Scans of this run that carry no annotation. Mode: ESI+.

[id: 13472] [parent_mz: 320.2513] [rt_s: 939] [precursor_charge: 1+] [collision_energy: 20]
idx	ProductMz	Intensity
1	106.8804	19
2	127.8864	19
3	169.1968	19
4	195.8843	19
5	196.9945	19
6	197.1335	19
7	275.2644	19
8	308.9246	19
9	308.9964	19
10	320.2546	100

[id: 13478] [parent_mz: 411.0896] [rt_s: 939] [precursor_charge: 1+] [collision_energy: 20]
idx	ProductMz	Intensity
1	62.8891	7
2	73.0258	10
3	83.9312	7
4	133.0818	14
5	134.1062	23
6	142.9370	47
7	142.9733	16
8	145.1002	36
9	164.0679	7
10	187.0233	33
11	226.9460	23
12	227.1233	42
13	296.1994	16
14	302.1604	39
15	319.9553	11
16	332.0832	22
17	392.2137	33
18	411.0879	100

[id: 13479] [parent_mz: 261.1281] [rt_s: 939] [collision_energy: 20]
idx	ProductMz	Intensity
1	54.0130	29
2	56.9631	29
3	169.9664	29
4	176.8750	29
5	214.1535	29
6	261.1260	100

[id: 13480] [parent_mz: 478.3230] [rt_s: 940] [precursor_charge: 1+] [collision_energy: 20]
idx	ProductMz	Intensity
1	100.9055	14
2	125.9916	14
3	142.9333	29
4	148.8825	14
5	196.0049	54
6	202.9936	71
7	229.1892	100
8	277.9464	14
9	284.2631	28
10	323.2305	14
11	328.9523	14
12	347.0803	14
13	350.7383	14
14	378.2865	14
15	413.0879	57
16	434.2867	77
17	436.3129	62
18	461.2858	52

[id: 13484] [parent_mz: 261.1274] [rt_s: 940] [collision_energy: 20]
idx	ProductMz	Intensity
1	79.9942	7
2	91.8769	17
3	102.8855	7
4	135.1277	7
5	139.9050	7
6	149.1741	7
7	261.1261	100

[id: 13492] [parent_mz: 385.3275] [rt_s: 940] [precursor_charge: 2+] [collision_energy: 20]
idx	ProductMz	Intensity
1	41.0398	22
2	49.0523	5
3	54.3371	22
4	54.3474	5
5	54.7176	5
6	57.0697	31
7	69.0703	18
8	81.0673	37
9	124.9954	30
10	129.9852	22
11	136.9300	18
12	184.0706	100
13	236.2310	18
14	250.2458	16
15	262.2475	22
16	264.2649	34
17	301.0611	17
18	387.2505	15

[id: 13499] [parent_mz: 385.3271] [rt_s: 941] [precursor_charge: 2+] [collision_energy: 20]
idx	ProductMz	Intensity
1	42.0338	16
2	43.0537	21
3	57.0685	21
4	57.0869	15
5	109.0981	14
6	124.9978	23
7	184.0706	100
8	185.0077	11
9	197.0474	13
10	218.0700	16
11	236.2348	19
12	237.2365	14
13	238.9292	9
14	250.2524	16
15	262.2505	22
16	264.2646	18
17	265.2691	39
18	387.2478	9

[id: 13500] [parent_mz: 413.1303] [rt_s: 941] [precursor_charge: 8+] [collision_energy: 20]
idx	ProductMz	Intensity
1	42.3910	9
2	45.2603	9
3	49.9902	9
4	55.0521	48
5	85.9973	40
6	119.0818	29
7	142.9374	100
8	144.9318	64
9	183.0996	58
10	184.0704	71
11	229.1865	36
12	240.1013	23
13	250.2477	29
14	271.0212	16
15	279.2865	41
16	353.1615	23
17	396.4115	41
18	415.2788	32

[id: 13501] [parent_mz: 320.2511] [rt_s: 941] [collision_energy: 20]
idx	ProductMz	Intensity
1	131.8735	20
2	166.0063	20
3	171.9598	20
4	189.0555	86
5	232.1207	68
6	236.9774	20
7	320.2558	100

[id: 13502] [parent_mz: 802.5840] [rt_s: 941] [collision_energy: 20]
idx	ProductMz	Intensity
1	146.9801	3
2	184.0708	100
3	184.0915	3
4	185.0742	9
5	185.1057	4
6	331.2058	3
7	464.3937	3
8	465.3867	3
9	575.4969	3
10	605.5393	4
11	623.6249	4
12	636.5883	4
13	780.5454	6
14	784.5692	7
15	785.5712	3
16	800.5642	10
17	800.6597	8
18	802.5871	5

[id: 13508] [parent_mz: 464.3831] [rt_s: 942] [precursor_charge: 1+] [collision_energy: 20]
idx	ProductMz	Intensity
1	47.9032	2
2	90.0578	2
3	110.0689	8
4	116.9983	2
5	146.0993	13
6	169.0455	2
7	184.0731	7
8	188.8910	2
9	209.1368	7
10	245.2254	5
11	249.0905	6
12	299.1545	5
13	333.1022	4
14	385.2854	7
15	387.0761	7
16	433.7920	10
17	454.2852	4
18	464.3830	100

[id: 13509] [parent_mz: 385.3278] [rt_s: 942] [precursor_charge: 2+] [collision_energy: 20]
idx	ProductMz	Intensity
1	41.0400	42
2	43.0537	31
3	54.1887	6
4	55.0520	26
5	62.9626	6
6	63.1686	6
7	71.0714	25
8	74.7402	6
9	124.9996	70
10	151.1483	30
11	184.0704	100
12	185.0714	22
13	186.5706	6
14	189.0506	35
15	264.2655	29
16	339.3443	9
17	366.3168	31
18	405.2764	19

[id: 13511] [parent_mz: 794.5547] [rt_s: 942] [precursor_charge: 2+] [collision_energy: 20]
idx	ProductMz	Intensity
1	86.0962	14
2	98.9824	8
3	125.1318	11
4	146.9820	12
5	184.0705	100
6	185.0740	8
7	623.4877	10
8	652.5917	12
9	725.5389	11
10	780.5403	21
11	781.5448	11
12	782.5609	9
13	783.5551	12
14	792.5770	23
15	796.5122	17
16	806.5633	11
17	807.5575	20
18	808.5697	28

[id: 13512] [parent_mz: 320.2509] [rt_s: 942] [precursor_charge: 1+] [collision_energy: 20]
idx	ProductMz	Intensity
1	58.0731	100
2	99.0291	12
3	139.0103	12
4	238.8393	12
5	263.7878	12
6	279.7048	12
7	300.8072	12
8	320.2527	55

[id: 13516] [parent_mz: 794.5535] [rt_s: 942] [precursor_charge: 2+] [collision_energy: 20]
idx	ProductMz	Intensity
1	57.0700	6
2	146.9802	20
3	184.0710	100
4	597.4765	6
5	601.5021	7
6	623.4906	6
7	725.5423	6
8	780.5467	14
9	781.5397	7
10	782.5572	13
11	786.5806	7
12	796.5099	10
13	796.5764	10
14	804.5434	10
15	806.5547	10
16	807.5615	17
17	808.5624	8
18	835.6534	6

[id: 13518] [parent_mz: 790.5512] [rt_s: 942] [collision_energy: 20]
idx	ProductMz	Intensity
1	57.0697	2
2	126.0023	6
3	130.0171	3
4	146.9817	5
5	163.1125	3
6	184.0707	100
7	185.0747	13
8	186.0753	7
9	353.2830	3
10	576.5117	3
11	605.5464	9
12	606.5475	8
13	612.5668	3
14	720.4266	4
15	759.5964	3
16	788.5934	20
17	788.6616	14
18	790.5579	4

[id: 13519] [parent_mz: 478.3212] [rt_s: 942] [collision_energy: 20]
idx	ProductMz	Intensity
1	40.1577	19
2	42.6267	19
3	45.0623	33
4	48.9785	19
5	66.8959	19
6	71.6530	19
7	89.9534	19
8	91.7150	19
9	104.3189	19
10	105.2230	19
11	161.1338	67
12	162.9707	35
13	184.0700	100
14	196.9525	92
15	221.1143	73
16	237.0402	75
17	295.0102	56
18	478.3222	71

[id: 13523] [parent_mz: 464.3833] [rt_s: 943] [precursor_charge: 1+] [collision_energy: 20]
idx	ProductMz	Intensity
1	58.0788	1
2	68.0980	1
3	83.9542	1
4	93.1293	1
5	170.1014	4
6	170.1355	2
7	243.0550	1
8	297.1105	5
9	298.8573	2
10	321.8079	1
11	325.1073	5
12	326.1021	1
13	385.2573	3
14	387.0709	7
15	418.3314	8
16	419.2469	6
17	427.3474	3
18	464.3839	100

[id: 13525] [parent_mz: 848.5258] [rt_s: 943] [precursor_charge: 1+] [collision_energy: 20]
idx	ProductMz	Intensity
1	67.0540	34
2	146.9794	63
3	184.0716	41
4	335.2103	27
5	367.3139	37
6	597.4736	56
7	599.4807	31
8	645.3791	28
9	663.4265	28
10	665.4973	34
11	666.5056	56
12	667.5227	41
13	722.4570	28
14	779.5885	28
15	780.5417	100
16	781.5447	34
17	782.5590	34
18	848.5296	48

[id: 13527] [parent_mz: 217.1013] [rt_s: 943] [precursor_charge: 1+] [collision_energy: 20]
idx	ProductMz	Intensity
1	63.0487	25
2	77.8898	25
3	131.0572	100
4	133.9501	25
5	163.0970	25
6	194.8891	25
7	205.1107	25

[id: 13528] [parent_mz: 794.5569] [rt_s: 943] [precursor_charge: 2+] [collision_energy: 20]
idx	ProductMz	Intensity
1	146.9783	19
2	184.0714	100
3	185.0763	29
4	604.5283	18
5	666.4751	17
6	758.5632	18
7	780.5439	72
8	781.5411	32
9	782.5607	28
10	783.5627	15
11	796.5120	17
12	796.5818	15
13	796.6014	17
14	797.5104	29
15	805.5430	15
16	806.5605	50
17	808.5723	25
18	835.6558	14

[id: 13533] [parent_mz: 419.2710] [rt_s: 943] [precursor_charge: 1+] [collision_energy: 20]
idx	ProductMz	Intensity
1	53.0450	12
2	67.0541	15
3	110.1319	3
4	124.1195	15
5	136.9869	9
6	144.1606	3
7	148.0361	3
8	155.0098	14
9	156.0746	15
10	165.0174	14
11	166.0585	10
12	171.0620	8
13	198.9959	10
14	237.0643	11
15	334.1667	5
16	341.0315	19
17	412.2926	11
18	419.2713	100

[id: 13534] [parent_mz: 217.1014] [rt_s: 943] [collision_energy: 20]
idx	ProductMz	Intensity
1	53.0010	100
2	101.3638	17
3	151.6685	17
4	164.2733	17
5	177.0841	17
6	212.6840	17
7	214.0064	17

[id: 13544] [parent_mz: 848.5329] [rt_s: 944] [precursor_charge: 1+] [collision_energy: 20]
idx	ProductMz	Intensity
1	146.9800	60
2	166.0591	25
3	184.0716	100
4	341.3324	35
5	342.2982	20
6	415.2117	25
7	575.4924	27
8	597.4760	55
9	598.4844	27
10	667.5142	21
11	723.4863	25
12	725.4767	23
13	780.5453	64
14	781.5449	46
15	782.5528	57
16	790.5047	26
17	846.5492	33
18	848.5331	79

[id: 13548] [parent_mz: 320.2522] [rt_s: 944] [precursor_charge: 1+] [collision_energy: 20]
idx	ProductMz	Intensity
1	76.0366	15
2	95.8872	15
3	115.0513	98
4	163.0730	32
5	192.9215	15
6	226.2619	15
7	285.7089	15
8	320.2515	100

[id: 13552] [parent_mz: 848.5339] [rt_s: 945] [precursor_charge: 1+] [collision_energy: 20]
idx	ProductMz	Intensity
1	146.9795	100
2	184.0704	50
3	317.8918	25
4	485.3018	28
5	500.2932	34
6	508.2102	25
7	649.5935	29
8	665.5118	28
9	667.4980	32
10	780.5480	54
11	781.5470	28
12	782.5560	79
13	790.4907	30
14	791.5175	26
15	801.5677	44
16	827.5803	36
17	829.6619	29
18	848.5257	58

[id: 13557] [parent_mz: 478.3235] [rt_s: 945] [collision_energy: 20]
idx	ProductMz	Intensity
1	50.1236	17
2	57.5446	100
3	58.2611	17
4	65.1831	17
5	68.3057	17
6	77.7456	17
7	82.9892	17
8	87.1641	17
9	90.7452	17
10	104.2355	38
11	109.8714	17
12	123.7680	17
13	125.0074	83
14	142.6962	17
15	158.9729	51
16	164.9164	98
17	410.9955	62
18	478.3230	49

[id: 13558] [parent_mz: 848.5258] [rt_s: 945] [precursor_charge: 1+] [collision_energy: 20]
idx	ProductMz	Intensity
1	133.0834	35
2	146.9805	56
3	198.9719	24
4	323.2170	24
5	503.3260	22
6	597.4702	40
7	597.4922	41
8	598.4753	37
9	624.8456	23
10	629.1148	24
11	665.5012	100
12	780.5412	31
13	780.5924	27
14	782.5521	30
15	804.5401	23
16	826.5545	23
17	834.9846	32
18	846.6224	31

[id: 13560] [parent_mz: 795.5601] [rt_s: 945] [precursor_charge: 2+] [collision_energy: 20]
idx	ProductMz	Intensity
1	55.0532	7
2	86.0957	7
3	104.1056	7
4	125.0001	9
5	146.9798	9
6	184.0704	100
7	591.5215	7
8	603.5231	6
9	623.4890	7
10	761.5809	7
11	780.5452	10
12	781.5433	10
13	782.5465	9
14	797.5810	8
15	806.5547	14
16	807.5580	11
17	808.5709	13
18	809.5706	7

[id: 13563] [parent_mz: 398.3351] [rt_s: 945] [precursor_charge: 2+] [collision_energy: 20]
idx	ProductMz	Intensity
1	41.0428	17
2	55.0529	19
3	57.0682	58
4	60.0438	16
5	60.0807	32
6	61.0385	17
7	71.0892	19
8	86.0950	14
9	100.7699	24
10	124.9894	12
11	124.9985	21
12	184.0707	100
13	186.0740	17
14	240.0989	15
15	262.2508	35
16	264.2650	58
17	296.2885	13
18	319.1917	18

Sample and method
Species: Homo sapiens
Mass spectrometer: Bruker TIMS tof MS
Extract: FASP filtrate
Material: urine
Sample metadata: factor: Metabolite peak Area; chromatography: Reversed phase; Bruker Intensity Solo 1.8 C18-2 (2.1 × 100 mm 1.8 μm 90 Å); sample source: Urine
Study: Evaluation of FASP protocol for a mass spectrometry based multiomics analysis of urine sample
